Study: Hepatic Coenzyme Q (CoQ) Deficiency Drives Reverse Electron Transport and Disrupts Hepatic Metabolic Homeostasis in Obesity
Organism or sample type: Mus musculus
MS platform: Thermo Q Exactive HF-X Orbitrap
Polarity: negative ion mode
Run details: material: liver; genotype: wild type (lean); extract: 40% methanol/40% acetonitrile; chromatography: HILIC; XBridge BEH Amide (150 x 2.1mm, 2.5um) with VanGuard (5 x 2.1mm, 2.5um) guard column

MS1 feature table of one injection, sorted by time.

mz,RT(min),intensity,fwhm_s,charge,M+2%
205.833,4.32,7.0e4,19,-,-
95.980,4.32,5.2e4,51,-,-
232.925,4.32,4.9e4,47,-,-
206.031,4.32,4.8e4,10,-,-
98.025,4.32,4.7e4,7,-,-
116.900,4.32,4.3e4,19,-,-
74.025,4.32,3.6e4,7,-,-
168.028,4.32,3.1e4,4,-,-
182.989,4.32,3.0e4,13,-,-
160.062,4.32,2.3e4,6,-,-
207.830,4.32,2.2e4,11,-,-
272.883,4.32,2.1e4,17,-,-
104.035,4.32,2.0e4,7,-,-
173.057,4.35,4.2e4,7,-,-
193.035,4.35,1.6e4,6,-,-
155.046,4.37,1.7e5,6,-,-
204.088,4.37,8.1e4,6,-,-
269.964,4.37,8.1e4,6,-,-
376.968,4.37,7.3e4,4,-,-
246.003,4.37,6.8e4,7,-,-
340.020,4.37,6.3e4,5,-,-
311.975,4.37,5.8e4,6,-,-
215.129,4.37,3.6e4,7,-,-
207.990,4.37,3.4e4,32,-,-
149.046,4.37,3.0e4,8,-,-
194.068,4.37,2.0e4,7,-,-
164.000,4.40,1.8e5,29,-,-
310.997,4.40,1.1e5,34,-,-
252.066,4.40,8.5e4,7,-,-
457.993,4.40,6.4e4,34,-,-
165.019,4.40,5.1e4,23,-,-
375.950,4.40,4.4e4,7,-,-
182.921,4.40,3.4e4,16,-,-
711.995,4.40,2.9e4,5,-,-
139.051,4.40,2.8e4,7,-,-
261.029,4.40,2.5e4,6,-,-
158.993,4.40,2.1e4,7,-,-
337.151,4.40,2.0e4,7,-,-
236.916,4.40,1.8e4,7,-,-
120.017,4.40,1.5e4,47,-,-
124.084,4.42,4.7e4,15,-,-
123.956,4.42,3.9e4,7,-,-
690.013,4.42,3.6e4,7,-,-
180.943,4.42,2.8e4,11,-,-
222.098,4.42,2.8e4,17,-,-
148.907,4.42,2.2e4,49,-,-
270.850,4.42,1.9e4,24,-,-
123.981,4.44,1.6e5,5,-,-
123.932,4.44,1.5e5,10,-,-
124.083,4.44,1.0e5,10,-,-
124.058,4.44,9.4e4,10,-,-
668.029,4.44,5.8e4,9,-,-
771.065,4.44,5.7e4,9,-,-
793.047,4.44,4.0e4,7,-,-
749.083,4.44,4.0e4,6,-,-
545.010,4.44,3.3e4,6,-,-
123.945,4.44,3.2e4,10,-,-
896.078,4.44,3.2e4,6,-,-
180.813,4.44,2.4e4,14,-,-
80.965,4.44,2.3e4,12,-,-
223.933,4.44,2.0e4,9,-,-
499.051,4.46,1.7e5,7,-,-
646.048,4.46,7.4e4,9,-,-
624.066,4.46,7.1e4,7,-,-
124.058,4.48,1.3e5,9,-,-
543.015,4.48,1.2e5,11,-,-
105.955,4.48,1.1e5,71,-,-
123.957,4.48,1.0e5,9,-,-
347.113,4.48,8.0e4,11,-,-
123.996,4.48,7.6e4,12,-,-
81.953,4.48,6.8e4,10,-,-
411.983,4.48,5.7e4,9,-,-
396.019,4.48,5.6e4,10,-,-
123.985,4.48,5.6e4,5,-,-
616.130,4.48,5.3e4,7,-,-
195.051,4.48,5.2e4,18,-,-
558.980,4.48,4.7e4,9,-,-
99.926,4.48,4.1e4,17,-,-
132.021,4.48,3.9e4,72,-,-
523.028,4.48,3.6e4,6,-,-
250.022,4.48,3.2e4,5,-,-
175.073,4.48,3.1e4,9,-,-
81.046,4.48,3.0e4,14,-,-
272.003,4.48,2.9e4,11,-,-
188.070,4.48,2.7e4,10,-,-
203.853,4.48,2.5e4,15,-,-
139.916,4.48,2.4e4,10,-,-
268.851,4.48,2.2e4,59,-,-
304.035,4.48,2.1e4,19,-,-
316.034,4.50,1.6e5,17,1,-
149.108,4.50,1.5e5,36,-,-
236.759,4.50,1.2e5,18,-,-
143.916,4.50,7.8e4,25,-,-
147.020,4.50,7.4e4,87,-,-
125.013,4.50,6.2e4,15,-,-
491.115,4.50,5.1e4,6,-,-
298.024,4.50,4.6e4,42,-,-
273.886,4.50,4.5e4,16,-,-
124.024,4.50,4.2e4,6,-,-
763.129,4.50,3.9e4,6,-,-
147.093,4.50,3.6e4,75,-,-
321.087,4.50,3.4e4,7,-,-
219.176,4.50,3.2e4,25,-,-
660.095,4.50,3.2e4,9,-,-
251.839,4.50,3.1e4,68,-,-
132.840,4.50,3.1e4,9,-,-
114.936,4.50,3.0e4,24,-,-
293.971,4.50,3.0e4,12,-,-
132.896,4.50,2.9e4,17,-,-
156.001,4.50,2.8e4,25,-,-
315.050,4.50,2.5e4,19,-,-
173.118,4.50,2.1e4,9,-,-
214.833,4.50,2.1e4,32,-,-
176.843,4.50,2.0e4,12,-,-
212.835,4.50,2.0e4,40,-,-
82.030,4.52,1.7e5,50,-,-
121.004,4.52,7.5e4,44,-,-
124.019,4.52,7.1e4,8,-,-
513.097,4.52,7.0e4,7,-,-
236.879,4.52,6.3e4,36,-,-
334.069,4.52,6.2e4,12,-,-
238.877,4.52,5.7e4,39,-,-
135.093,4.52,5.5e4,37,-,-
118.005,4.52,5.5e4,25,-,-
241.086,4.52,5.4e4,9,-,-
145.062,4.52,5.2e4,10,-,-
638.112,4.52,4.9e4,7,-,-
85.030,4.52,4.9e4,41,-,-
125.072,4.52,4.8e4,11,-,-
417.322,4.52,4.6e4,19,-,-
133.077,4.52,4.1e4,74,-,-
93.035,4.52,4.0e4,51,-,-
265.075,4.52,3.9e4,44,-,-
286.978,4.52,3.8e4,12,-,-
159.870,4.52,3.7e4,25,-,-
169.062,4.52,3.5e4,11,-,-
785.111,4.52,3.3e4,10,-,-
238.757,4.52,3.0e4,14,-,-
143.083,4.52,3.0e4,10,-,-
419.996,4.52,2.9e4,15,-,-
277.084,4.52,2.8e4,10,-,-
228.205,4.52,2.8e4,14,-,-
200.119,4.52,2.8e4,7,-,-
201.855,4.52,2.7e4,26,-,-
185.155,4.52,2.1e4,17,-,-
269.076,4.52,1.9e4,12,-,-
226.801,4.52,1.9e4,43,-,-
205.160,4.52,1.9e4,46,-,-
157.051,4.52,1.8e4,20,-,-
206.943,4.52,1.7e4,33,-,-
334.778,4.52,1.6e4,15,-,-
102.056,4.54,4.0e4,9,-,-
535.079,4.54,3.4e4,9,-,-
127.051,4.54,3.1e4,11,-,-
212.091,4.56,5.7e4,12,-,-
287.052,4.58,6.2e4,14,-,-
181.966,4.58,3.4e4,36,-,-
120.017,4.58,3.1e4,14,-,-
111.020,4.58,2.4e4,14,-,-
267.091,4.58,2.3e4,51,-,-
136.991,4.58,2.2e4,37,-,-
180.840,4.58,1.5e4,8,-,-
123.020,4.58,1.5e4,31,-,-
181.917,4.60,3.9e4,9,-,-
194.906,4.63,1.3e5,5,-,-
96.977,4.63,2.9e4,21,-,-
127.001,4.63,2.4e4,11,-,-
166.984,4.63,1.6e4,30,-,-
393.978,4.63,1.6e4,19,-,-
180.088,4.65,3.6e4,11,-,-
269.964,4.65,2.9e4,15,-,-
254.961,4.65,2.3e4,16,-,-
99.972,4.65,1.6e4,16,-,-
416.961,4.65,1.5e4,20,-,-
123.982,4.67,1.1e5,8,-,-
246.981,4.67,2.8e4,13,-,-
410.009,4.72,1.7e4,22,-,-
173.958,4.74,9.3e4,20,1,-
232.979,4.74,5.9e4,22,-,-
208.935,4.74,5.9e4,16,-,-
142.999,4.74,4.9e4,13,-,-
328.006,4.74,4.2e4,24,-,-
393.000,4.74,4.1e4,37,-,-
117.929,4.74,4.1e4,23,-,-
256.996,4.74,3.9e4,23,-,-
254.015,4.74,3.4e4,20,-,-
523.965,4.74,2.8e4,21,-,-
458.971,4.74,2.6e4,19,-,-
604.990,4.74,2.5e4,17,-,-
487.143,4.74,2.4e4,22,-,-
228.994,4.74,2.2e4,27,-,-
263.013,4.74,2.0e4,20,-,-
475.003,4.74,1.5e4,22,-,-
517.014,4.74,1.5e4,5,-,-
192.911,4.74,1.5e4,14,-,-
208.985,4.76,9.6e4,26,-,-
246.003,4.76,4.9e4,23,1,-
460.143,4.76,4.0e4,40,-,-
711.995,4.76,3.0e4,29,-,-
180.943,4.76,2.5e4,32,-,-
